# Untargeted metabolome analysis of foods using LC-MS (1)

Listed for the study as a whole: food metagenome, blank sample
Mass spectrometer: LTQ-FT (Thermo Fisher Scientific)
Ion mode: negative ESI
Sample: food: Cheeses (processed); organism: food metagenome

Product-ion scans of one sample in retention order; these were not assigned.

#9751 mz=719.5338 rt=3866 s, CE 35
mz: [659.601, 683.183]
intensity: [100.0, 2.8]

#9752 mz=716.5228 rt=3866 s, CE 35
mz: [281.258, 282.351, 452.426, 453.394, 478.227, 689.064, 699.323, 708.764]
intensity: [100.0, 13.9, 16.0, 4.5, 3.7, 2.1, 4.1, 2.3]

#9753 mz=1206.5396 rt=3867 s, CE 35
mz: [1126.556, 1144.463, 1188.512]
intensity: [7.4, 100.0, 8.7]

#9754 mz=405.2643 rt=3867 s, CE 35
mz: [241.274, 251.308, 271.251, 289.229, 290.031, 325.352, 333.271, 341.384, 343.315, 359.370, 361.368, 362.259, 369.398, 387.196]
intensity: [5.0, 7.8, 5.8, 33.7, 4.8, 5.6, 4.1, 17.5, 100.0, 18.6, 80.4, 4.6, 28.7, 14.0]

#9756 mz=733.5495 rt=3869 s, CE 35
mz: [673.592]
intensity: [100.0]

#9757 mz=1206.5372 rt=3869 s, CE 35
mz: [1126.586, 1144.482, 1188.405]
intensity: [3.5, 100.0, 5.9]

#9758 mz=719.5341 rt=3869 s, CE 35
mz: [256.319, 282.297, 646.468, 659.637, 660.594, 702.331]
intensity: [2.1, 5.3, 2.4, 100.0, 2.1, 2.3]

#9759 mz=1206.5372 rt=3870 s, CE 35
mz: [1126.483, 1127.623, 1144.517, 1145.599, 1188.440, 1189.608]
intensity: [5.5, 4.9, 100.0, 88.2, 7.9, 7.6]

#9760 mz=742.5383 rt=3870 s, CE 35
mz: [279.265, 284.334, 387.077, 417.446, 460.380, 478.339, 479.374, 495.387, 653.527, 661.849, 664.624, 670.627, 696.397, 725.849]
intensity: [43.3, 29.2, 40.9, 25.5, 37.2, 100.0, 45.9, 43.7, 60.9, 62.5, 25.0, 35.4, 96.8, 65.9]

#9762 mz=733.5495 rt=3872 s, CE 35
mz: [673.643, 674.490]
intensity: [100.0, 2.1]

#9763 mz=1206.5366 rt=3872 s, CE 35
mz: [1126.523, 1144.530, 1188.428]
intensity: [5.0, 100.0, 7.9]

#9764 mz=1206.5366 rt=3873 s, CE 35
mz: [1126.563, 1127.660, 1144.559, 1145.506, 1188.568, 1189.608]
intensity: [3.4, 3.4, 100.0, 56.3, 9.1, 5.5]

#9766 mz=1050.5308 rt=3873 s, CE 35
mz: [374.348, 460.393, 489.307, 656.141, 674.836, 733.355, 803.521, 841.566, 885.278, 918.639, 988.260, 988.882, 1015.661, 1032.581]
intensity: [13.2, 3.7, 2.9, 2.9, 3.0, 8.4, 3.4, 6.8, 9.2, 25.0, 3.1, 2.8, 2.7, 100.0]

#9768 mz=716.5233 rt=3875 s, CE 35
mz: [253.290, 255.317, 281.331, 452.442, 499.160, 594.360, 669.068, 698.250, 699.728]
intensity: [5.5, 54.4, 100.0, 18.3, 3.2, 3.0, 2.3, 3.7, 3.1]

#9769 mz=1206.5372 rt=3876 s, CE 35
mz: [1126.531, 1127.579, 1144.502, 1145.516, 1188.525, 1189.543]
intensity: [4.0, 2.9, 100.0, 63.6, 7.8, 5.5]

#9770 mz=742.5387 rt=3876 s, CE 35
mz: [279.350, 281.186, 282.285, 478.440, 479.388, 607.128, 611.330, 637.638, 725.352]
intensity: [6.2, 100.0, 42.6, 7.5, 2.2, 2.1, 2.0, 5.0, 4.4]

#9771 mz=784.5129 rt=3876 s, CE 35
mz: [279.294, 281.317, 416.227, 417.324, 418.301, 435.176, 674.255, 685.895, 697.453, 698.535, 767.632, 769.562]
intensity: [2.1, 6.3, 2.1, 18.5, 5.2, 2.6, 2.9, 2.6, 100.0, 57.3, 2.1, 2.2]

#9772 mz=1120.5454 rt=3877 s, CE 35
mz: [1076.637]
intensity: [100.0]

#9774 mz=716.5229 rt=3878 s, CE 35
mz: [253.238, 281.300, 452.276, 504.846]
intensity: [2.8, 100.0, 11.7, 2.1]

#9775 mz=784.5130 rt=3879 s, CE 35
mz: [415.337, 417.312, 419.184, 435.233, 454.257, 696.044, 697.451]
intensity: [5.1, 15.7, 4.7, 5.2, 2.2, 2.9, 100.0]

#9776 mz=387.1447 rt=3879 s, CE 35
mz: [112.937, 174.993, 211.181, 296.999, 307.269, 311.092, 327.385, 341.133, 342.220, 343.117, 344.037, 344.965, 351.348, 369.347]
intensity: [60.4, 100.0, 28.4, 11.9, 6.2, 14.4, 16.6, 9.1, 5.8, 12.0, 6.6, 8.5, 30.2, 42.6]

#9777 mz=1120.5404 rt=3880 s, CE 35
mz: [955.936, 1076.532, 1102.311]
intensity: [3.1, 100.0, 2.5]

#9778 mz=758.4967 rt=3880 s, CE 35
mz: [255.279, 279.271, 391.282, 409.350, 415.321, 671.517]
intensity: [3.3, 4.0, 10.2, 5.2, 5.5, 100.0]

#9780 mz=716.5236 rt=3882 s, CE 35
mz: [253.297, 255.322, 267.158, 283.350, 434.435, 452.370, 460.492, 478.562, 610.643, 614.928, 622.848, 643.825, 670.804, 672.278]
intensity: [12.0, 100.0, 2.7, 4.7, 3.8, 26.5, 2.6, 5.7, 2.9, 6.1, 3.7, 2.6, 3.8, 5.8]

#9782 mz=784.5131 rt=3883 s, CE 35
mz: [279.183, 281.233, 415.281, 417.371, 419.506, 454.260, 696.951, 697.610, 743.911]
intensity: [3.6, 9.2, 5.3, 18.1, 5.2, 2.4, 14.7, 100.0, 3.5]

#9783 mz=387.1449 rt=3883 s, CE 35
mz: [112.887, 174.998, 211.146, 313.265, 314.226, 327.334, 329.156, 341.248, 343.213, 349.155, 351.387, 369.175, 370.048, 371.242]
intensity: [40.9, 62.2, 30.5, 3.1, 7.6, 3.1, 14.4, 32.1, 6.2, 4.7, 29.3, 100.0, 5.8, 9.9]

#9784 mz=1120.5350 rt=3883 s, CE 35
mz: [1058.613, 1076.574, 1101.457]
intensity: [3.1, 100.0, 2.8]

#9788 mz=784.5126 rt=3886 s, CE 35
mz: [279.274, 281.338, 415.355, 417.356, 419.429, 435.426, 696.867, 697.565]
intensity: [5.5, 10.1, 4.5, 12.3, 2.0, 2.2, 11.0, 100.0]

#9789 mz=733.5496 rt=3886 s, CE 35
mz: [673.622, 674.699]
intensity: [100.0, 80.0]

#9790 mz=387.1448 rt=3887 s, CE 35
mz: [112.886, 174.964, 210.923, 217.220, 287.173, 297.304, 307.246, 325.350, 327.398, 341.262, 351.218, 352.192, 369.361, 371.318]
intensity: [27.4, 66.6, 14.3, 5.6, 9.5, 7.5, 9.1, 13.1, 5.3, 12.8, 29.3, 6.6, 100.0, 5.0]

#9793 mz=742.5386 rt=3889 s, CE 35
mz: [279.196, 281.275, 478.398]
intensity: [4.2, 100.0, 11.8]

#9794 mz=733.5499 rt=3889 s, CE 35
mz: [605.510, 673.616, 674.630]
intensity: [2.0, 100.0, 68.7]

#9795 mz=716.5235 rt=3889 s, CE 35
mz: [253.282, 281.274, 452.398, 456.054, 460.422, 478.294, 588.818, 671.019, 672.847, 677.832, 686.568]
intensity: [5.6, 100.0, 12.8, 4.1, 2.3, 6.1, 3.3, 2.9, 2.5, 7.1, 4.0]

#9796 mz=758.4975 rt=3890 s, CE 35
mz: [255.240, 391.263, 409.504, 415.133, 671.530, 682.622, 740.639]
intensity: [4.1, 8.7, 3.9, 2.5, 100.0, 2.2, 2.4]

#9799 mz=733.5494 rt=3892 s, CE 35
mz: [673.597, 674.666, 716.860]
intensity: [94.0, 100.0, 3.9]

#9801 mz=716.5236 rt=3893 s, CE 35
mz: [256.185, 281.286, 452.382, 453.303, 478.375, 671.151, 699.838, 708.318]
intensity: [9.0, 100.0, 20.7, 3.0, 8.1, 2.7, 4.1, 2.2]

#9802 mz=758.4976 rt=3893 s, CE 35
mz: [279.203, 391.303, 409.291, 415.195, 417.507, 586.480, 671.442]
intensity: [2.1, 10.9, 3.3, 6.0, 5.7, 3.6, 100.0]

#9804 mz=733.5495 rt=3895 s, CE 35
mz: [673.628]
intensity: [100.0]

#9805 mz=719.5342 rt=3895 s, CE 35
mz: [256.076, 257.108, 282.195, 641.257, 659.619, 673.927, 701.524]
intensity: [2.7, 3.4, 7.1, 2.3, 100.0, 4.8, 2.6]

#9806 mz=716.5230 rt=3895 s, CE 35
mz: [255.225, 281.224, 452.282, 591.747, 687.194]
intensity: [29.8, 100.0, 15.3, 2.3, 3.3]

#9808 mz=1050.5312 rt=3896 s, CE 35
mz: [456.418, 489.371, 674.496, 733.382, 742.445, 768.291, 771.561, 841.566, 885.367, 918.644, 941.821, 982.359, 1032.556, 1033.777]
intensity: [4.5, 7.5, 15.8, 7.8, 4.1, 4.4, 5.2, 9.5, 7.0, 19.9, 4.3, 5.4, 100.0, 4.6]

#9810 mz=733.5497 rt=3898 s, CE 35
mz: [673.681]
intensity: [100.0]

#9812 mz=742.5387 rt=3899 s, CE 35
mz: [280.181, 282.352, 425.355, 478.354, 479.410, 525.799, 600.015, 613.289, 625.314, 680.384, 692.734, 697.111, 725.591, 734.090]
intensity: [3.9, 100.0, 5.5, 15.7, 34.4, 2.3, 2.3, 2.4, 4.6, 3.0, 4.5, 6.0, 15.4, 3.2]

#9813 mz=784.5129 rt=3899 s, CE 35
mz: [281.346, 415.249, 417.153, 418.292, 419.169, 677.786, 697.521, 698.544, 754.148, 755.545, 763.097, 767.092]
intensity: [8.5, 8.9, 25.1, 6.7, 2.1, 3.7, 100.0, 73.3, 2.3, 2.4, 10.1, 5.4]

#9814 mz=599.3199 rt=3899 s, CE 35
mz: [240.993, 241.994, 283.298, 284.313, 315.207, 316.048, 333.244, 419.273, 420.272, 468.332, 564.143]
intensity: [47.0, 2.1, 100.0, 17.6, 37.1, 3.9, 2.9, 51.5, 8.6, 2.3, 3.2]

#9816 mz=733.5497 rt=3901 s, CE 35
mz: [673.588]
intensity: [100.0]

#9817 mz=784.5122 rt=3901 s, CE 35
mz: [279.298, 282.347, 414.714, 415.457, 416.699, 417.329, 418.256, 434.409, 454.265, 697.420, 698.440, 717.549, 764.124, 766.842]
intensity: [4.1, 5.3, 2.5, 2.5, 3.5, 17.5, 6.1, 2.5, 3.1, 100.0, 68.1, 2.9, 3.3, 2.7]

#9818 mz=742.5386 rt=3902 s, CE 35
mz: [282.297, 449.032, 460.428, 462.482, 478.399, 479.324, 481.740, 500.866, 648.295, 652.762, 663.130, 700.827, 720.598, 725.196]
intensity: [100.0, 5.3, 4.6, 3.1, 14.7, 4.5, 4.2, 3.5, 3.2, 3.5, 4.5, 3.9, 7.2, 12.9]

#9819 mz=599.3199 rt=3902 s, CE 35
mz: [222.918, 241.038, 242.290, 283.298, 315.054, 316.275, 419.360, 420.296, 565.033]
intensity: [2.5, 32.6, 3.3, 100.0, 43.6, 3.7, 35.2, 6.3, 2.6]

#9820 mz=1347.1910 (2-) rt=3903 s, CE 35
mz: [1325.299]
intensity: [100.0]

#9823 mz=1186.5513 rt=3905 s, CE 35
mz: [903.558, 977.315, 1124.447, 1142.591, 1168.577]
intensity: [7.3, 6.0, 6.0, 100.0, 5.0]

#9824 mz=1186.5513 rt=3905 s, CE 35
mz: [903.537, 904.634, 1021.320, 1124.563, 1125.539, 1142.514, 1143.595, 1168.226, 1169.294]
intensity: [4.0, 2.8, 2.5, 5.2, 5.5, 100.0, 70.0, 3.0, 5.1]

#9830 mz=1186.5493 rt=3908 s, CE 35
mz: [903.615, 977.348, 1124.495, 1142.556, 1168.538]
intensity: [5.4, 3.1, 6.6, 100.0, 4.0]

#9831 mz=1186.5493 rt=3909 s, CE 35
mz: [903.574, 904.478, 978.406, 1124.641, 1125.586, 1142.551, 1143.624, 1168.524, 1169.558]
intensity: [3.4, 2.0, 2.7, 5.4, 9.0, 100.0, 87.2, 5.9, 2.6]

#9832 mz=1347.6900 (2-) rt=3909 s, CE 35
mz: [1316.591, 1325.330, 1964.686]
intensity: [2.1, 100.0, 2.5]

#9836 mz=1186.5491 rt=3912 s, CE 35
mz: [733.599, 903.638, 977.423, 1124.688, 1142.576, 1168.379]
intensity: [2.7, 8.0, 3.3, 5.2, 100.0, 4.1]

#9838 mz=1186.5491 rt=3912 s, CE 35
mz: [903.584, 904.598, 977.495, 1124.585, 1125.537, 1142.564, 1143.644, 1168.625, 1169.510]
intensity: [6.8, 3.5, 2.0, 4.7, 6.8, 100.0, 78.7, 6.2, 3.7]

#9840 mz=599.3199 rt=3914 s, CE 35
mz: [222.864, 241.042, 283.354, 315.192, 419.393, 437.388, 538.520, 577.017, 581.327]
intensity: [2.8, 28.1, 100.0, 29.5, 31.4, 3.0, 2.4, 2.6, 3.2]

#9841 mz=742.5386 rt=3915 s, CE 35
mz: [279.269, 281.341, 283.193, 478.517, 600.515]
intensity: [8.3, 100.0, 2.1, 9.8, 2.8]

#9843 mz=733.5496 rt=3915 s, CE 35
mz: [673.605, 674.628, 695.079]
intensity: [100.0, 85.3, 2.0]

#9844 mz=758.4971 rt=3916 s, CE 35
mz: [389.387, 391.349, 409.284, 496.116, 594.313, 671.503, 712.154, 722.355, 740.559]
intensity: [2.7, 14.0, 3.5, 2.1, 3.3, 100.0, 2.5, 2.5, 2.3]

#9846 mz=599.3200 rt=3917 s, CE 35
mz: [241.022, 283.307, 315.153, 419.333, 581.092]
intensity: [24.2, 100.0, 29.5, 37.9, 3.9]

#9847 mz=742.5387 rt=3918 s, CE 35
mz: [279.286, 281.271, 412.106, 478.412]
intensity: [7.6, 100.0, 2.5, 9.6]

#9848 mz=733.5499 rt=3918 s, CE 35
mz: [426.343, 673.616, 674.623, 685.782, 694.953]
intensity: [2.1, 100.0, 83.0, 2.9, 6.7]

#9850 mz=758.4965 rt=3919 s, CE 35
mz: [387.265, 391.298, 409.349, 415.188, 417.292, 433.109, 496.019, 574.117, 646.126, 671.566, 739.851, 740.816]
intensity: [4.9, 28.6, 5.6, 9.2, 5.9, 5.1, 2.7, 3.2, 3.2, 100.0, 4.1, 12.9]

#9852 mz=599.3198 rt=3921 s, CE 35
mz: [223.015, 241.081, 284.249, 315.154, 419.371, 509.308, 511.553, 552.653, 581.230]
intensity: [2.3, 76.2, 4.8, 70.1, 100.0, 2.0, 3.6, 4.5, 8.3]

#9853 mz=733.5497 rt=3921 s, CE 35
mz: [673.604, 674.580, 717.159]
intensity: [100.0, 92.5, 3.6]

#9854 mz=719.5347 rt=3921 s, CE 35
mz: [283.270, 454.329, 659.553, 663.071, 701.191]
intensity: [2.2, 2.6, 100.0, 2.1, 2.5]

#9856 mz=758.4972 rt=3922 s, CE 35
mz: [279.345, 325.292, 391.182, 409.324, 415.353, 671.517, 695.442, 718.049, 740.071, 740.686]
intensity: [5.8, 4.5, 10.6, 2.2, 4.4, 100.0, 2.9, 5.3, 2.2, 2.7]

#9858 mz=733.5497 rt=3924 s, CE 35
mz: [673.570]
intensity: [100.0]

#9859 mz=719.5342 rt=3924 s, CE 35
mz: [253.170, 281.289, 282.237, 659.550]
intensity: [3.5, 2.8, 4.0, 100.0]

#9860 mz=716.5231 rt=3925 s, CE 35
mz: [253.290, 255.256, 256.293, 281.308, 283.265, 452.375, 478.260, 551.904, 572.428, 649.140, 677.978]
intensity: [4.4, 49.8, 6.1, 100.0, 3.5, 16.3, 2.8, 2.1, 2.3, 2.3, 6.0]

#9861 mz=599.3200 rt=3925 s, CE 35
mz: [223.063, 241.061, 315.183, 316.109, 333.161, 419.265, 468.487, 538.692, 558.546, 562.284, 564.115, 581.593, 582.384, 590.639]
intensity: [9.6, 68.5, 76.3, 9.9, 2.5, 100.0, 5.5, 3.0, 2.4, 6.0, 3.9, 4.4, 5.2, 2.3]

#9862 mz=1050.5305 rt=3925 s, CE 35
mz: [374.356, 489.360, 674.560, 695.373, 711.575, 733.439, 758.967, 790.486, 841.596, 885.473, 918.562, 952.538, 1032.538, 1033.691]
intensity: [15.4, 18.6, 20.2, 5.6, 10.0, 11.0, 4.7, 5.3, 4.8, 25.3, 17.9, 5.0, 100.0, 18.1]

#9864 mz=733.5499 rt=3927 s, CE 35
mz: [673.700]
intensity: [100.0]

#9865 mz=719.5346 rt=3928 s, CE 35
mz: [281.324, 283.194, 654.881, 659.642]
intensity: [2.0, 2.9, 4.0, 100.0]

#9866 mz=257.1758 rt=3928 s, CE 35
mz: [139.071, 144.904, 195.147, 213.211, 221.050, 239.216, 241.177]
intensity: [9.5, 4.2, 4.6, 6.6, 6.6, 100.0, 6.1]

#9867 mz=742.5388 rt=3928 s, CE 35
mz: [279.326, 280.175, 282.327, 283.204, 388.243, 454.312, 478.485, 644.140, 653.151, 667.798, 687.589, 691.722, 703.026, 708.445]
intensity: [27.0, 12.4, 100.0, 10.7, 5.6, 5.8, 20.2, 5.3, 7.7, 5.1, 9.9, 6.1, 11.0, 5.3]

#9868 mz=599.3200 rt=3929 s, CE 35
mz: [223.061, 241.084, 283.309, 315.182, 316.171, 419.307, 420.402, 468.546]
intensity: [3.2, 33.3, 100.0, 33.5, 2.8, 43.4, 5.8, 3.0]

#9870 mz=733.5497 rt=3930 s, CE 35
mz: [673.681]
intensity: [100.0]

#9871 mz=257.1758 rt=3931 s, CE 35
mz: [82.991, 114.983, 139.096, 145.018, 183.173, 195.193, 213.159, 221.159, 239.191, 241.093]
intensity: [2.1, 3.8, 9.3, 3.9, 2.2, 3.3, 7.8, 11.2, 100.0, 4.8]

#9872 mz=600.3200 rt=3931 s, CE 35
mz: [240.967, 283.311, 315.100, 316.151, 419.278, 420.297, 561.024, 582.293, 582.970]
intensity: [45.1, 100.0, 35.5, 2.6, 48.9, 12.1, 2.1, 6.1, 3.5]

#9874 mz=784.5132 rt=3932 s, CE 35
mz: [279.191, 281.303, 415.313, 417.284, 418.176, 419.293, 420.407, 435.441, 697.462, 698.501, 766.752]
intensity: [2.6, 5.7, 6.0, 17.9, 6.7, 2.7, 2.0, 4.5, 100.0, 53.7, 2.3]

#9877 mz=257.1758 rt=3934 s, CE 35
mz: [82.957, 99.033, 139.095, 141.035, 144.964, 193.140, 211.154, 213.273, 221.119, 239.140, 241.041]
intensity: [2.9, 2.6, 8.5, 3.0, 4.4, 3.4, 2.2, 8.2, 6.7, 100.0, 4.6]

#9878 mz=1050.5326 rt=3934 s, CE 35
mz: [374.196, 430.292, 489.450, 674.291, 715.309, 733.419, 790.125, 803.418, 841.541, 885.392, 918.547, 988.525, 1014.677, 1032.588]
intensity: [15.8, 3.9, 4.2, 22.3, 5.7, 29.6, 4.1, 8.3, 14.3, 34.2, 16.1, 6.4, 5.1, 100.0]

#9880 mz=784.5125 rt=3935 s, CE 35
mz: [279.157, 409.720, 415.286, 416.295, 417.314, 418.353, 419.493, 435.516, 454.333, 673.878, 697.492, 698.532, 767.447, 768.212]
intensity: [4.9, 2.1, 5.0, 4.6, 16.1, 6.4, 4.5, 4.4, 2.2, 2.2, 100.0, 75.3, 4.5, 4.2]

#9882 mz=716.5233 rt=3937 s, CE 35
mz: [253.305, 281.352, 452.403, 645.329, 698.546]
intensity: [3.8, 100.0, 15.2, 3.9, 2.5]

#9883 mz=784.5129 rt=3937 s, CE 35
mz: [279.184, 415.268, 417.261, 435.398, 454.158, 526.267, 696.883, 697.577]
intensity: [2.7, 3.3, 16.9, 2.3, 2.9, 2.5, 12.8, 100.0]

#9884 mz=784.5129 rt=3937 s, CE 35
mz: [279.234, 280.283, 281.322, 415.364, 417.250, 418.282, 434.260, 454.280, 589.074, 695.569, 697.517, 698.449, 717.528, 741.717]
intensity: [3.2, 2.6, 11.8, 10.6, 18.0, 3.0, 2.3, 2.1, 2.3, 2.2, 100.0, 63.3, 4.2, 2.2]

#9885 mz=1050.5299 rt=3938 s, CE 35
mz: [374.240, 489.440, 560.365, 674.355, 675.446, 677.526, 733.348, 790.451, 841.669, 885.377, 918.458, 919.703, 1028.366, 1032.471]
intensity: [15.8, 4.5, 6.6, 13.0, 8.1, 4.4, 11.1, 5.3, 6.3, 21.3, 28.6, 4.6, 9.4, 100.0]

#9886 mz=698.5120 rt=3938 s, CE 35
mz: [280.965, 339.994, 355.252, 384.291, 417.298, 418.242, 436.310, 458.267, 485.438, 532.786, 596.387, 652.242, 655.587, 680.306]
intensity: [7.2, 15.4, 11.7, 20.7, 8.5, 35.2, 100.0, 8.3, 10.4, 8.8, 10.9, 21.6, 7.0, 55.0]
